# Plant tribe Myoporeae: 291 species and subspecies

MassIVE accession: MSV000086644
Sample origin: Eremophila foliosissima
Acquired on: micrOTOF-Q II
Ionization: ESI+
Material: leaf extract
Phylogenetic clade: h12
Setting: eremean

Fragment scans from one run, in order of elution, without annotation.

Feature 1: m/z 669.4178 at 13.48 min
121.101; 100
122.104; 8
213.128; 6
271.204; 8
299.200; 50
300.204; 10
317.210; 40
318.213; 9
335.220; 41
336.224; 8

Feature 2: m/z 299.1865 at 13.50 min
99.080; 7
105.070; 9
119.084; 16
143.088; 7
145.100; 8
185.132; 12
195.120; 8
213.127; 100
214.131; 18
227.140; 15

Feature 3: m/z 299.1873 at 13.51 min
99.081; 9
119.085; 18
143.084; 9
145.099; 13
157.101; 9
185.131; 16
195.116; 15
213.128; 100
214.129; 22
227.144; 18

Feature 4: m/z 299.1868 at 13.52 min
99.080; 8
119.084; 17
157.099; 9
159.115; 8
171.078; 8
185.132; 14
195.117; 11
213.128; 100
214.128; 16
227.143; 15

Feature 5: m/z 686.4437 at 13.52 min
121.101; 21
122.104; 2
271.206; 2
299.199; 19
300.202; 4
317.209; 31
318.215; 7
335.220; 100
336.223; 22
352.246; 5

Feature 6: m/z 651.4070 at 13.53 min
121.101; 100
122.104; 12
213.126; 6
271.206; 9
281.187; 7
299.200; 62
300.202; 15
317.210; 44
318.212; 10
335.221; 30

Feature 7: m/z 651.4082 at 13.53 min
121.101; 100
122.104; 9
271.203; 10
281.189; 8
299.199; 62
300.204; 12
317.210; 42
318.214; 9
335.220; 28
336.221; 6

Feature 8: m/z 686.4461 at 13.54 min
121.101; 23
271.203; 2
281.188; 2
299.200; 21
300.200; 4
317.210; 34
318.214; 8
335.221; 100
336.224; 21
352.245; 6

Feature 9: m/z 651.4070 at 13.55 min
121.101; 100
122.104; 9
271.203; 8
281.189; 6
299.199; 57
300.202; 11
317.211; 39
318.214; 8
335.219; 30
336.224; 6

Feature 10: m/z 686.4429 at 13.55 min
121.101; 25
289.214; 2
299.199; 22
300.203; 4
317.210; 40
318.214; 10
335.220; 100
336.224; 19
337.228; 2
352.246; 7

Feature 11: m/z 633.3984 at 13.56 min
119.083; 9
121.102; 50
165.132; 16
243.139; 12
253.192; 11
281.193; 15
299.199; 100
300.201; 27
317.211; 49
318.210; 12

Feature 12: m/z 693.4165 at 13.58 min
121.101; 100
253.192; 14
299.199; 95
300.200; 16
317.212; 30
318.216; 11
335.225; 31
357.203; 53
358.207; 20
359.223; 12

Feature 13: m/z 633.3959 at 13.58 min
121.102; 39
123.116; 11
165.130; 18
243.137; 17
253.193; 16
281.188; 13
299.199; 100
300.203; 23
317.210; 50
318.221; 11

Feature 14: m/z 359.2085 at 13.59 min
105.070; 43
119.085; 100
121.102; 85
145.100; 34
157.101; 29
197.131; 29
243.140; 31
253.196; 62
271.208; 30
299.197; 32

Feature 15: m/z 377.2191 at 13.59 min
81.069; 11
145.100; 10
173.130; 13
185.135; 21
199.148; 16
253.198; 15
271.205; 100
272.208; 23
299.202; 18
317.208; 24

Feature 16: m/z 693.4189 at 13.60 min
121.101; 100
122.104; 16
253.194; 29
281.193; 26
299.199; 88
300.199; 30
317.208; 56
335.224; 37
336.222; 16
357.199; 48

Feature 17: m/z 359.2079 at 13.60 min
81.070; 29
105.068; 20
119.086; 100
121.100; 79
145.100; 31
159.115; 20
197.131; 41
253.193; 44
271.205; 23
299.199; 43

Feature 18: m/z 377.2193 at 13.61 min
93.071; 9
173.130; 12
185.133; 11
191.142; 8
199.146; 12
253.193; 11
271.204; 100
272.211; 22
299.197; 22
317.208; 26

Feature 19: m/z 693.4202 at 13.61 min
121.101; 100
253.193; 20
271.199; 19
299.197; 93
300.204; 21
317.213; 28
318.213; 13
335.220; 33
357.198; 24
359.209; 15

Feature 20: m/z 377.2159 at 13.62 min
81.071; 11
145.099; 10
173.130; 12
185.130; 17
199.149; 18
253.200; 12
271.205; 100
272.208; 19
299.197; 22
317.214; 34

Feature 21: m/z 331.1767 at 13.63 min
93.069; 22
119.085; 12
121.099; 20
135.080; 100
136.084; 11
147.080; 13
159.082; 10
159.115; 15
227.108; 16
285.183; 16

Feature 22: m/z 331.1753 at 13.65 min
93.071; 10
119.084; 11
121.101; 11
135.080; 100
136.082; 10
159.079; 13
165.092; 8
213.125; 9
227.104; 11
285.184; 10

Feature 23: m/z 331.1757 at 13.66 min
91.055; 6
93.069; 11
107.084; 6
121.100; 10
135.080; 100
136.083; 8
159.080; 9
213.124; 8
227.105; 10
285.183; 11

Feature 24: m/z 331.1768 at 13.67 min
93.070; 16
105.069; 10
119.086; 9
121.102; 15
135.080; 100
136.085; 13
159.080; 11
213.124; 10
227.106; 11
285.185; 13

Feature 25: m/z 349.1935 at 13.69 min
93.068; 27
119.085; 20
121.101; 100
135.079; 39
159.116; 20
165.094; 37
175.107; 12
177.091; 15
193.088; 14
213.125; 21

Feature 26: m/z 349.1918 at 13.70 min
93.069; 39
105.067; 25
109.065; 15
119.084; 20
121.100; 100
133.098; 15
135.080; 47
159.117; 26
161.132; 16
165.090; 42

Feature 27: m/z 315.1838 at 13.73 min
81.068; 48
91.055; 29
93.070; 88
105.068; 49
107.087; 56
119.085; 78
121.101; 100
135.080; 37
145.101; 30
159.120; 40

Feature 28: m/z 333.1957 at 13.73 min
93.070; 31
105.071; 9
107.086; 13
119.084; 17
121.064; 10
121.102; 100
135.080; 15
137.059; 9
159.118; 11
213.127; 9

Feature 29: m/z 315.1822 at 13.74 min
81.070; 50
93.070; 100
95.085; 43
105.069; 42
107.087; 47
119.084; 85
121.102; 94
135.082; 30
149.098; 31
159.116; 29

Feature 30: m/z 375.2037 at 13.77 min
119.086; 100
120.087; 11
145.102; 6
159.116; 8
183.119; 5
187.110; 7
199.110; 4
205.124; 5
279.191; 5
297.187; 7

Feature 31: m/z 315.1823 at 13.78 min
81.069; 7
91.055; 9
93.069; 22
105.070; 12
119.085; 100
120.090; 12
121.100; 24
135.080; 10
145.101; 9
159.118; 11

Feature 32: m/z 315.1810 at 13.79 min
91.055; 12
93.069; 20
105.068; 14
107.085; 9
119.086; 100
120.087; 13
121.101; 31
135.081; 11
145.099; 11
211.111; 11

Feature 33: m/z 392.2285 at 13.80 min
119.086; 100
120.090; 13
159.118; 11
179.106; 12
187.111; 20
203.116; 9
211.111; 10
297.178; 28
315.200; 13
376.258; 38

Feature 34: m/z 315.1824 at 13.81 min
91.055; 7
93.069; 12
105.068; 14
119.085; 100
120.090; 9
121.101; 36
135.080; 10
145.101; 7
159.117; 11
211.111; 7

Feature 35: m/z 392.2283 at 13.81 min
119.084; 100
120.087; 9
159.117; 12
179.106; 8
211.114; 7
279.173; 12
297.186; 14
299.200; 9
317.202; 7
376.260; 23

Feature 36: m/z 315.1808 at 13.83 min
81.071; 15
93.069; 25
105.070; 18
107.085; 12
119.085; 100
121.100; 81
131.084; 10
135.080; 16
145.102; 10
159.113; 14

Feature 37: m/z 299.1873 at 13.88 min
81.070; 40
105.069; 77
119.086; 100
121.101; 50
133.099; 51
143.083; 54
145.103; 45
157.101; 54
159.117; 57
253.193; 54

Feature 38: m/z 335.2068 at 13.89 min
81.068; 8
91.055; 8
93.071; 16
105.066; 7
119.084; 14
121.101; 100
122.105; 10
159.114; 10
195.111; 6
213.128; 13

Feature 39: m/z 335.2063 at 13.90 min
81.070; 10
93.071; 17
95.086; 6
105.070; 10
119.085; 13
121.100; 100
122.105; 8
123.117; 8
159.115; 8
213.127; 12

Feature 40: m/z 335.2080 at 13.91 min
81.069; 10
93.069; 19
105.070; 7
119.085; 12
121.101; 100
122.104; 8
123.115; 7
159.116; 7
195.110; 8
213.125; 18

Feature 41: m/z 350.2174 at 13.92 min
93.071; 19
109.064; 25
109.102; 22
119.085; 22
121.102; 56
135.084; 28
137.097; 31
147.079; 31
165.090; 100
166.096; 18

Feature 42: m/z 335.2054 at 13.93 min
83.049; 7
93.069; 18
105.072; 6
107.085; 7
119.084; 12
121.101; 100
122.103; 14
159.117; 7
185.131; 6
213.128; 16

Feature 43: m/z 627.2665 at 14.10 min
121.098; 100
276.118; 97
281.180; 70
499.836; 68
517.389; 68

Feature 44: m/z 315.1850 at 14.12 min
79.054; 10
81.071; 17
93.070; 38
95.085; 9
105.070; 18
107.085; 11
119.086; 14
121.101; 100
123.115; 12
145.101; 12

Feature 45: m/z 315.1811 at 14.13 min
69.031; 6
81.069; 17
91.054; 10
93.069; 33
105.069; 24
107.086; 11
119.085; 15
121.101; 100
123.118; 18
145.102; 13

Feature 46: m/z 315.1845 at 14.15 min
69.033; 7
81.069; 12
93.070; 28
105.069; 16
119.085; 13
121.101; 100
122.106; 9
123.115; 11
145.102; 18
159.115; 10

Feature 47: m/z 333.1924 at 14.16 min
93.069; 100
119.085; 65
121.063; 28
121.101; 68
159.116; 77
179.105; 37
185.131; 38
193.086; 31
195.114; 33
213.127; 75

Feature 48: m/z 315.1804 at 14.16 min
81.069; 7
91.053; 6
93.071; 19
105.071; 17
119.088; 10
121.101; 100
122.105; 13
133.063; 7
145.100; 9
159.116; 9

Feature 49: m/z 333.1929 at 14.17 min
93.069; 100
119.086; 54
121.101; 74
151.110; 25
157.101; 30
159.117; 51
179.106; 31
185.132; 39
193.083; 27
213.127; 72

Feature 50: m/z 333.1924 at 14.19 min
93.070; 100
119.085; 62
121.100; 69
151.109; 36
159.116; 49
161.129; 32
179.108; 30
185.132; 23
195.117; 37
213.125; 80

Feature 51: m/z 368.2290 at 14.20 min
81.071; 15
119.084; 23
121.101; 100
123.117; 17
159.113; 21
165.090; 15
177.090; 16
223.832; 17
253.191; 14
299.203; 22

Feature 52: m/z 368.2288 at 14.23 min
81.070; 27
107.085; 14
119.086; 26
121.101; 100
157.097; 11
159.115; 16
183.117; 11
197.130; 18
253.193; 11
299.200; 29

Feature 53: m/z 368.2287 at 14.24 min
81.069; 16
93.071; 13
119.085; 22
121.101; 100
122.102; 13
123.115; 15
147.116; 15
159.119; 20
205.124; 15
299.205; 18

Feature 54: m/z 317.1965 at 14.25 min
81.069; 33
93.070; 27
105.069; 27
107.047; 14
107.085; 18
119.086; 39
121.101; 100
122.104; 12
123.116; 31
135.081; 11

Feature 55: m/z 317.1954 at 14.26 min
69.033; 12
81.070; 43
93.071; 29
105.069; 28
107.087; 16
119.085; 39
121.101; 100
123.116; 23
135.080; 12
159.115; 14

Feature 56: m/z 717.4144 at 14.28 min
119.085; 16
121.101; 31
157.102; 9
243.138; 11
253.192; 22
281.187; 15
299.198; 100
300.202; 19
313.211; 16
317.206; 9

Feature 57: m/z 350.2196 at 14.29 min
93.070; 25
119.088; 23
121.101; 100
153.091; 28
159.113; 17
163.113; 21
165.092; 54
191.104; 58
297.181; 17
315.190; 16

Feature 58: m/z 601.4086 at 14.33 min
119.086; 42
159.115; 41
161.130; 57
165.090; 90
283.203; 82
301.215; 73
555.424; 47
565.401; 100
583.415; 80
601.417; 50

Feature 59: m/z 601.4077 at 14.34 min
159.115; 34
161.133; 48
165.091; 53
283.202; 47
301.216; 58
555.417; 49
565.401; 100
566.412; 51
583.419; 59
584.412; 37

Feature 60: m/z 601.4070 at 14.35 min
161.130; 49
165.091; 56
205.125; 41
283.207; 61
301.217; 50
537.399; 34
555.419; 49
565.403; 100
566.396; 58
583.412; 76

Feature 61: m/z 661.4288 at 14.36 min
119.087; 42
121.100; 59
165.090; 41
255.212; 51
283.205; 67
301.213; 100
421.308; 51
565.404; 74
583.416; 57
601.424; 45

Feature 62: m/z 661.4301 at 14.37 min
121.102; 48
165.091; 46
283.205; 66
301.214; 100
421.304; 48
555.416; 40
565.405; 70
566.400; 49
583.426; 46
584.414; 38

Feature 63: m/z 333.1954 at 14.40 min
81.071; 21
93.069; 54
105.070; 25
119.086; 45
121.101; 100
135.081; 68
157.099; 21
159.115; 21
161.130; 20
213.125; 28

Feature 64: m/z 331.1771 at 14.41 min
83.055; 20
93.069; 50
105.069; 28
107.086; 40
119.086; 59
121.101; 100
135.080; 90
159.116; 24
173.093; 21
213.128; 20

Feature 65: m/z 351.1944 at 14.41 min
93.069; 19
119.085; 18
121.100; 100
135.086; 11
153.088; 10
161.130; 13
163.108; 12
165.088; 15
175.117; 11
189.125; 17

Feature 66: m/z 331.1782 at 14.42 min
93.070; 44
105.070; 21
107.084; 21
119.086; 61
121.101; 100
135.080; 51
145.100; 17
159.079; 21
213.130; 18
257.152; 16

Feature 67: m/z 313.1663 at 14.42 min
79.054; 12
91.053; 12
93.069; 24
105.070; 21
119.087; 27
121.101; 100
135.080; 25
159.081; 11
159.117; 27
187.115; 11

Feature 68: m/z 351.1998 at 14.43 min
81.070; 7
93.070; 13
95.087; 8
107.085; 21
119.083; 29
121.101; 100
122.108; 8
153.095; 8
163.109; 9
189.125; 8

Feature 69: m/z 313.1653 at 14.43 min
91.053; 28
93.068; 24
105.069; 21
119.086; 37
121.102; 100
135.081; 54
145.102; 26
159.119; 33
163.079; 22
187.110; 32

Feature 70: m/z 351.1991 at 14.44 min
93.069; 17
107.087; 10
119.085; 20
121.101; 100
122.105; 12
123.119; 7
135.118; 6
161.130; 6
163.114; 9
165.090; 7

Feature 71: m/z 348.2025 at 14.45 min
93.071; 14
105.072; 8
107.085; 8
109.065; 6
119.086; 25
121.101; 100
122.106; 6
135.081; 9
153.091; 8
165.089; 7

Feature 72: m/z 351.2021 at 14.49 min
79.053; 4
93.070; 13
107.089; 5
119.086; 15
121.101; 100
122.104; 11
135.116; 8
145.100; 5
153.092; 5
163.110; 5

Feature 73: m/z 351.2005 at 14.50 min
93.068; 12
107.086; 4
119.085; 13
121.101; 100
122.104; 11
135.115; 5
145.100; 4
153.091; 5
159.115; 4
163.113; 7

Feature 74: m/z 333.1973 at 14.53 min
81.070; 27
93.069; 56
105.069; 55
107.086; 20
117.072; 17
119.084; 59
121.102; 100
133.063; 23
135.080; 20
145.103; 22

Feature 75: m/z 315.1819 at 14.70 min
81.071; 14
93.071; 24
105.068; 13
107.086; 26
119.087; 49
120.091; 18
121.101; 100
135.081; 12
145.099; 27
163.111; 13

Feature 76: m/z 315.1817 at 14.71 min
93.070; 27
95.089; 15
105.069; 18
107.084; 25
119.088; 25
121.101; 100
135.084; 14
159.116; 24
163.111; 19
213.126; 16

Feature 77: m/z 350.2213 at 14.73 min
81.069; 19
105.069; 22
119.084; 23
121.101; 100
135.078; 15
145.101; 15
153.087; 21
159.118; 19
161.128; 16
231.134; 21

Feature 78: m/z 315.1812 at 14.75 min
93.070; 38
105.070; 34
107.085; 38
119.084; 57
121.102; 100
135.082; 18
143.082; 19
145.101; 37
163.113; 16
213.145; 24

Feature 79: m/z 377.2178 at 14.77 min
93.069; 21
95.084; 22
119.085; 77
121.101; 85
145.102; 23
185.134; 30
213.125; 39
253.193; 25
271.209; 100
299.199; 33

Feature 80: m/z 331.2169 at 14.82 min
81.069; 15
93.070; 21
105.069; 11
107.086; 8
119.084; 14
121.101; 100
123.078; 8
135.081; 11
159.113; 9
161.127; 8

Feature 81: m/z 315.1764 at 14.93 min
79.056; 11
93.069; 29
105.070; 20
107.087; 14
119.084; 45
121.101; 100
122.104; 11
145.102; 20
163.078; 11
163.109; 21

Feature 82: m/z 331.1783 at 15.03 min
81.069; 8
93.070; 15
105.068; 15
119.085; 15
121.101; 100
135.084; 7
145.096; 8
149.061; 11
151.077; 22
221.119; 14

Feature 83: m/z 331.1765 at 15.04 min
93.070; 23
105.070; 10
107.085; 8
119.087; 29
121.100; 100
122.104; 9
151.076; 13
159.115; 9
161.094; 6
221.114; 10

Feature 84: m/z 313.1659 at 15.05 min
83.048; 7
93.069; 9
107.084; 9
119.084; 100
120.088; 11
121.098; 27
135.081; 9
143.085; 7
159.078; 7
161.096; 10

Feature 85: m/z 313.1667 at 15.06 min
91.052; 11
93.070; 8
105.069; 6
119.085; 100
120.090; 11
121.100; 21
143.083; 7
157.103; 7
161.096; 9
211.123; 7

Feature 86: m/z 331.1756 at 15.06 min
91.053; 10
93.070; 31
105.070; 12
109.062; 7
119.085; 65
120.087; 8
121.101; 100
135.081; 8
151.076; 7
161.099; 7

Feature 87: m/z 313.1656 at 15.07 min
81.067; 4
91.053; 6
93.071; 8
95.048; 4
117.070; 8
119.086; 100
120.086; 14
121.102; 15
145.096; 10
211.115; 4

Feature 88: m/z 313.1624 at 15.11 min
91.054; 9
93.068; 13
105.070; 5
119.086; 100
120.091; 10
121.103; 23
145.100; 5
157.103; 5
161.091; 4
267.165; 4

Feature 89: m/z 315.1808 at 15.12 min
79.054; 11
91.054; 16
93.068; 32
105.068; 18
107.084; 17
119.087; 56
120.088; 12
121.102; 100
145.099; 26
159.121; 13

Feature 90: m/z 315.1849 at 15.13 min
81.071; 11
93.074; 16
105.071; 13
119.085; 69
120.086; 12
121.101; 100
122.105; 17
145.103; 22
159.116; 13
209.138; 13

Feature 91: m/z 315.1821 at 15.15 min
91.054; 16
93.068; 25
105.069; 21
107.084; 16
119.085; 64
120.090; 14
121.101; 100
135.082; 13
145.100; 21
213.131; 19

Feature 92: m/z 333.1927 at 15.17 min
81.070; 7
83.049; 45
93.071; 13
105.070; 11
119.086; 14
121.101; 100
122.107; 6
123.079; 6
123.118; 5
213.126; 33

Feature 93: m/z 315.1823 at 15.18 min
91.055; 16
93.071; 43
105.072; 17
107.086; 19
119.085; 55
121.101; 100
135.112; 22
145.099; 21
185.132; 16
213.129; 30

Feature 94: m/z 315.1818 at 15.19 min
83.049; 19
93.069; 37
105.069; 29
119.084; 33
121.099; 100
122.106; 17
135.117; 19
145.099; 27
185.130; 30
213.129; 37

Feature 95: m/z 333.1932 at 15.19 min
81.069; 9
83.049; 35
93.070; 17
119.087; 14
121.101; 100
122.104; 12
147.118; 6
185.131; 7
213.128; 44
214.131; 8

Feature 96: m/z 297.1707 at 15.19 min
83.050; 15
93.071; 7
97.067; 8
105.069; 9
119.085; 20
157.100; 12
185.132; 20
195.117; 11
213.128; 100
214.131; 11

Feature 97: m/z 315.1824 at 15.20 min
81.072; 20
83.049; 22
93.069; 45
105.069; 38
119.086; 49
121.100; 100
185.143; 24
195.116; 24
213.131; 60
269.190; 22

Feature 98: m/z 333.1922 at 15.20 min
81.069; 9
83.049; 26
93.070; 17
105.070; 10
119.086; 13
121.102; 100
122.105; 10
195.117; 8
213.128; 57
214.130; 10

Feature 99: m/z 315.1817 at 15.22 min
93.070; 28
105.071; 20
119.085; 39
121.101; 100
131.086; 17
145.100; 16
185.127; 27
213.129; 68
214.134; 19
269.186; 19

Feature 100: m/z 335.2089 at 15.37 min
81.069; 12
93.072; 10
119.085; 14
121.101; 100
122.105; 13
151.074; 10
159.114; 13
213.127; 65
214.126; 15
281.189; 9
